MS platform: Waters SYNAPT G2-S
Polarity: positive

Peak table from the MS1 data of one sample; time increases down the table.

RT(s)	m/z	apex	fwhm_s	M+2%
437	354.285	1.5e2	40	-
439	332.357	2.3e2	28	-
439	856.342	1.7e2	13	-
439	363.309	1.4e2	30	-
442	415.259	2.1e2	36	-
442	453.216	2.0e2	21	-
442	846.732	1.0e2	29	-
444	197.123	1.6e2	22	-
446	721.532	2.2e2	17	-
446	309.040	1.7e2	46	-
446	364.325	1.7e2	33	-
448	362.310	2.0e2	29	-
448	371.107	1.9e2	19	-
450	138.049	2.1e2	54	-
450	132.095	1.9e2	20	-
450	266.996	1.2e2	50	-
452	551.640	2.0e2	24	-
455	520.341	2.2e2	28	-
455	128.111	2.1e2	22	-
455	457.273	2.0e2	11	-
455	829.699	1.6e2	16	-
457	207.027	2.3e2	16	-
457	164.924	1.5e2	22	-
457	332.406	1.4e2	22	-
459	634.469	2.2e2	26	-
459	432.281	2.0e2	13	-
461	539.248	2.3e2	46	-
461	693.202	2.2e2	35	-
461	732.160	1.9e2	37	-
463	546.414	2.1e2	13	-
466	947.322	2.3e2	32	-
466	151.090	2.2e2	26	-
466	332.306	2.1e2	29	-
466	696.453	1.6e2	11	-
466	366.412	1.6e2	15	-
466	83.078	1.5e2	28	-
466	722.530	1.4e2	50	-
468	1021.349	1.1e2	18	-
470	83.079	1.6e2	20	-
470	869.725	1.3e2	13	-
